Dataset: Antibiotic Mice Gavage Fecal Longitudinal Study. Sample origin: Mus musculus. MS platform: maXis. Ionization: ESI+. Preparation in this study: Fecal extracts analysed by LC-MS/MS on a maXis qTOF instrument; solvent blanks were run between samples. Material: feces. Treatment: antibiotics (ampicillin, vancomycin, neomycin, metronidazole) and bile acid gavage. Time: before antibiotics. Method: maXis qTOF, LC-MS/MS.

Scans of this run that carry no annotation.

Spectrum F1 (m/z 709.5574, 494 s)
* 77.0379  57
* 131.0872  58
* 133.0589  57
* 184.0685  54
* 349.2148  80
* 350.2789  76
* 351.2313  61
* 353.2642  1000
* 354.2146  63
* 354.2694  359
* 355.2679  75
* 379.2856  782
* 380.2817  250
* 707.4761  78

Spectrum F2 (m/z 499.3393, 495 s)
* 86.0936  44
* 110.0734  56
* 119.0846  58
* 137.1231  44
* 144.9326  44
* 148.1224  83
* 184.0732  51
* 351.1957  45
* 361.2531  51
* 497.3285  50
* 499.3424  1000

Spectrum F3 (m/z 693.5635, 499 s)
* 337.2708  1000
* 338.2742  203
* 339.2821  29
* 379.2816  595
* 380.2863  153

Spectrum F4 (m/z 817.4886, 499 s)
* 161.1161  57
* 184.0782  55
* 379.2162  62
* 379.2805  1000
* 380.2848  160
* 389.1698  121
* 415.1892  104
* 417.1722  52
* 445.2046  224
* 446.1947  74
* 462.2534  50
* 463.3110  50
* 554.3754  55
* 626.2936  51

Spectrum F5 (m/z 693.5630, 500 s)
* 337.2705  1000
* 338.2732  220
* 339.2751  22
* 379.2800  675
* 380.2845  127
* 381.2863  26

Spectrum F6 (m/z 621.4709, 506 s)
* 193.1572  93
* 307.2300  121
* 337.2330  409
* 338.2344  140
* 415.9720  168
* 455.9911  206
* 457.9819  125
* 475.9943  336
* 477.9896  417
* 478.9809  94
* 485.3594  115
* 540.0109  1000
* 558.0132  217
* 621.4769  723

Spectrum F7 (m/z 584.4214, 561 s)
* 145.0956  141
* 175.1474  121
* 185.1308  99
* 221.1525  153
* 223.1530  129
* 235.2056  181
* 237.1631  114
* 253.2131  106
* 285.2438  110
* 286.1290  164
* 299.1387  1000
* 300.1398  287
* 504.3580  156
* 505.3532  106

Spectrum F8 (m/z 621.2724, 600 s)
* 133.1033  88
* 309.9586  121
* 351.9577  133
* 354.9414  100
* 393.9637  91
* 455.9333  99
* 455.9831  176
* 475.9832  214
* 477.9428  98
* 477.9926  301
* 479.0117  95
* 540.0021  1000
* 557.9991  214
* 558.0277  283

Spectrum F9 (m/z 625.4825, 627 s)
* 171.0150  64
* 187.9505  66
* 223.0230  60
* 413.9792  62
* 416.9593  72
* 434.9425  61
* 458.0287  71
* 475.9963  94
* 477.9988  79
* 540.0007  156
* 541.0046  65
* 622.0386  1000
* 623.0335  536
* 623.4910  63

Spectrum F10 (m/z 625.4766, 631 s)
* 126.1057  66
* 209.0806  54
* 223.0593  109
* 282.2838  70
* 329.9694  51
* 355.0700  56
* 356.0789  57
* 455.9761  89
* 457.3329  105
* 540.0112  111
* 540.9979  86
* 558.0098  81
* 622.0312  1000
* 623.0330  314

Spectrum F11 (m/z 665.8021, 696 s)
* 117.0895  819
* 175.1335  573
* 206.8955  704
* 208.8901  493
* 216.9212  1000
* 218.9157  495
* 226.9531  554
* 254.8216  704
* 256.8233  848
* 258.8214  419
* 264.8536  556
* 389.2583  493
* 447.2956  415
* 505.3304  747

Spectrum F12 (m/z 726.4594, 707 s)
* 495.2285  21
* 685.4354  1000
* 686.3147  31
* 686.4351  368
* 687.4458  128

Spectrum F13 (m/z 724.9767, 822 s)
* 202.0809  83
* 572.7537  74
* 582.0187  86
* 602.0132  83
* 637.9600  112
* 681.9567  127
* 683.9529  398
* 684.9538  119
* 685.9396  179
* 701.9632  1000
* 702.9644  214
* 703.9560  521
* 711.9587  254
* 713.9547  143
